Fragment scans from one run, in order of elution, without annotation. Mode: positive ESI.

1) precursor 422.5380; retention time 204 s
131.0016:667 149.0125:739 167.0239:291 243.0889:180 244.0953:999 245.0986:252 351.9587:176 393.9673:164

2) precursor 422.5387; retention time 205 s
131.0010:999 149.0107:940 167.0199:566 243.0875:311 244.0970:477 393.9692:162

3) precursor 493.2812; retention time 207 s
119.0503:53 155.1164:185 229.2032:184 251.0700:210 265.0861:672 266.0900:96 450.2347:71 464.2581:127 491.3228:126 493.2811:999

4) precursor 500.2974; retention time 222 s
114.0904:86 197.1294:92 209.1604:136 235.1180:85 322.2489:129 340.2594:78 435.3339:770 436.3377:161 453.3445:999 454.3454:298

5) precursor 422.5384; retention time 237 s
58.9616:218 98.9766:218 131.0013:999 149.0098:964 167.0212:643 373.9642:203 393.9740:308

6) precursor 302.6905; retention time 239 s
96.0811:106 228.1384:240 237.1433:351 246.1481:114 271.1734:90 276.1763:130 285.1829:127 293.6862:692 294.1880:202 302.6919:999

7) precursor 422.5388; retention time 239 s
131.0009:742 149.0119:999 167.0235:362 302.6895:177 331.9499:142

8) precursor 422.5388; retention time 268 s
58.9617:139 131.0018:965 149.0117:999 167.0218:373 364.1100:168

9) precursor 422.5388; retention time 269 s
112.9932:188 131.0016:523 149.0130:999 167.0218:620 393.9723:350

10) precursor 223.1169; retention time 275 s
126.0245:205 127.0320:127 145.0892:118 170.0751:150 173.0831:130 174.0914:871 185.0979:111 188.1067:224 202.1223:999 203.1268:115

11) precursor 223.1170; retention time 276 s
99.0128:94 126.0253:150 127.0314:177 145.0884:141 170.0739:119 173.0844:157 174.0907:999 175.0932:127 188.1073:298 202.1224:839

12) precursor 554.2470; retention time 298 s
518.2346:28 520.2719:40 536.2379:105 538.2820:27 554.2456:999

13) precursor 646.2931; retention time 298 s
337.1026:31 554.2471:999 555.2507:265 556.2427:46 557.2397:36 572.2537:109 644.0098:97

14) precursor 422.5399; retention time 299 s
98.9763:208 131.0012:895 149.0129:999 167.0214:437 328.9981:145 331.9530:140 351.9592:128 373.9649:155 420.2567:129

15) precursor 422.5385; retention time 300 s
112.9908:134 119.0021:114 131.0002:765 149.0120:999 153.0051:118 167.0221:587 289.9386:117

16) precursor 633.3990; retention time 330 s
189.1648:322 191.1791:999 192.1798:123 203.1791:969 204.1824:145 205.1947:179 206.2019:108 249.1833:522 439.3576:513 440.3605:208

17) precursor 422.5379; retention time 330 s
100.9921:240 131.0010:905 149.0114:999 167.0238:240 223.0485:186 393.9645:186

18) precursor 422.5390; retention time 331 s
112.9904:151 124.0376:130 130.9998:637 149.0105:999 167.0184:269 393.9659:141

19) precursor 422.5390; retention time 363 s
98.9751:166 131.0025:780 149.0116:999 167.0250:230

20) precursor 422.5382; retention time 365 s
98.9770:194 131.0019:864 149.0103:999 167.0209:459 223.0518:196

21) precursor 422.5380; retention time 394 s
131.0011:752 149.0134:999 167.0247:507 276.4851:431 376.5113:327

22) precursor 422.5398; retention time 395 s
98.9742:282 131.0006:773 149.0099:999 167.0192:439 288.9768:188 415.9737:181

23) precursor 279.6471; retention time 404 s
86.0965:227 104.1056:225 124.9995:529 136.9306:167 172.9535:238 180.9579:255 181.0285:154 184.0732:999 216.9797:237 240.0986:321

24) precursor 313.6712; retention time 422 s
104.1066:352 112.9892:242 131.0005:279 139.0322:144 149.0125:280 149.0587:328 154.9417:163 184.0739:999 210.9677:140 228.9788:184

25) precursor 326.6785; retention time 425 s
104.1074:243 124.9997:397 167.0852:306 181.0265:239 184.0737:999 195.0806:249 216.9800:157 223.0747:280 240.0999:714 321.2083:245

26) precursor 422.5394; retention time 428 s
112.9940:208 131.0027:791 149.0125:999 167.0208:502 295.0023:257 415.9655:224

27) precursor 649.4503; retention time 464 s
135.0010:27 184.0738:74 337.1042:117 338.1075:37 341.1766:40 346.2741:25 417.2112:25 649.4495:999

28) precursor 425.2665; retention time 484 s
85.0288:999 86.0278:35 131.0022:56 137.1302:27 144.1003:178 149.0110:65 267.2667:94 369.2987:344 370.2967:41 425.2665:456

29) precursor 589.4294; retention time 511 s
231.0869:32 411.3643:123 587.5466:91 589.4284:999

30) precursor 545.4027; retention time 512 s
184.0751:130 494.0093:44 545.4022:999

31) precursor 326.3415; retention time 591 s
116.9696:54 235.8951:74 284.2976:150 324.3292:93 326.3423:999

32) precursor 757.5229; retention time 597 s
125.0021:14 184.0734:999 185.0781:45 307.3030:10 339.2854:12 363.2922:14 365.3028:15 577.5167:40 755.4645:13 757.5180:235

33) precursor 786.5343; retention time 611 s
124.9997:27 184.0732:999 185.0739:85 265.2469:27 603.5360:106 605.5523:333 606.5536:64 647.4948:38 784.5849:62 786.5378:306

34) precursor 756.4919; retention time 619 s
87.0415:27 184.0251:23 184.0728:999 185.0740:40 337.0999:25 365.3047:86 756.4894:581

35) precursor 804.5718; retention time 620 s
175.1317:116 184.0735:999 185.0785:121 186.1224:55 203.0524:78 505.3347:91 531.4728:59 563.3820:55 679.4572:82

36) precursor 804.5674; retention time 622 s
117.0910:133 157.1062:59 184.0724:999 185.0753:99 186.1238:67 233.1716:71 447.2900:153 505.3355:69 563.3679:74 795.5388:57

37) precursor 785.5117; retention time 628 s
87.0432:47 184.0724:999 185.0716:38 284.8153:31 475.2928:37 533.3292:43 603.5417:39 604.5356:56 605.5518:251 785.5139:827

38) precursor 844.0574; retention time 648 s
184.0738:70 337.1079:45 475.2900:38 591.3766:41 649.4207:48 705.5815:95 765.4987:37 820.5511:59 841.0807:37 844.0582:999

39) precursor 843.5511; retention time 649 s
184.0723:59 190.9016:48 337.0981:40 359.2051:45 475.2911:75 533.3245:50 649.4196:40 705.5793:134 706.5800:42 843.5552:999

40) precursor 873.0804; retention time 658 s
87.0428:35 190.9013:91 200.1194:33 475.2874:37 533.3251:57 591.3746:46 649.4127:30 765.4932:38 849.5720:37 873.0762:999

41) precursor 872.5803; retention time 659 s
87.0458:31 190.9013:84 203.0508:56 417.2473:33 475.2850:43 649.4183:31 707.4531:42 823.5367:51 824.5309:32 872.5761:999

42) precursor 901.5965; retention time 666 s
87.0443:57 200.1232:39 417.2438:41 533.3263:41 625.5219:41 707.4517:46 765.4982:47 823.5445:53 899.1226:44 901.5953:999

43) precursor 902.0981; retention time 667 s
87.0419:33 99.0811:32 417.2504:32 475.2914:43 533.3296:51 591.3683:35 765.4943:43 899.6146:40 900.1198:32 902.0972:999

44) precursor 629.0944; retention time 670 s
190.8996:104 447.2938:59 496.3328:54 621.4241:60 629.0924:999

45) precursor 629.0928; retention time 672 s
190.9024:33 505.3166:38 629.0946:999

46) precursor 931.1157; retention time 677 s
157.1194:34 200.1222:30 475.2845:29 533.3333:32 591.3780:38 649.4069:30 765.5036:43 823.5399:38 928.6379:41 931.1171:999

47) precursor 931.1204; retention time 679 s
87.0455:29 157.1225:37 359.1998:30 417.2433:36 475.2868:48 533.3262:44 591.3651:43 823.5315:27 928.6404:33 931.1174:999

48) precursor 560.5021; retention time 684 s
559.5182:250 560.5009:999

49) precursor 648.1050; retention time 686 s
186.1215:51 264.2702:68 337.1060:183 417.2607:42 447.2959:82 496.3221:42 505.3338:54 525.3522:40 621.4113:39 648.1066:999

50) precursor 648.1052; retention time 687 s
117.0925:36 264.2700:37 337.1013:83 389.2467:51 409.2669:43 447.2961:33 505.3287:34 632.0749:43 632.4215:38 648.1022:999

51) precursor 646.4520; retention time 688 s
380.2500:999 417.2484:478 447.2903:553 467.7950:548 563.3698:553 586.5187:859 621.4141:601 632.0783:462 632.4349:682

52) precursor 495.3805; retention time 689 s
135.0028:187 158.9655:125 318.7958:158 354.8114:126 426.7991:148 492.3021:139 495.3794:999

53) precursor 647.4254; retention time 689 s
337.1038:103 409.2694:54 447.2970:41 475.2902:57 539.3442:42 563.3745:74 632.4218:40 632.7570:41 647.4240:999

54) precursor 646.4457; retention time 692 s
135.0005:900 158.9660:625 175.1334:618 337.1087:999 380.2466:762 632.0849:999 632.4182:633

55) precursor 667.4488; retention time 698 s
184.8911:57 481.3052:78 622.0302:60 651.7620:63 664.5007:169 667.4449:999

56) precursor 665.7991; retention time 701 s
117.0921:747 158.9648:999 417.2425:962 423.2649:747 447.2916:762 492.5483:792 496.8326:947 651.4379:747 652.1021:836 663.4913:821

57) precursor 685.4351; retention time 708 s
609.3907:6 685.4363:999

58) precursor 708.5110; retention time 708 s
495.2666:523 496.2715:209 551.3271:808 552.3322:337 607.3909:999 608.3946:441 609.3952:98 663.4531:980 664.4611:410 665.4570:98

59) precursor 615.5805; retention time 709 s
615.5788:999

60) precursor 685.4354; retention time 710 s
685.4354:999

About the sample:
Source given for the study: food metagenome
Instrument: maXis
Extract: ethanol
Method: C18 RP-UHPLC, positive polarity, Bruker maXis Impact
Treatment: raw
Dataset: GFOP - Food - Plate5 meat
Accession: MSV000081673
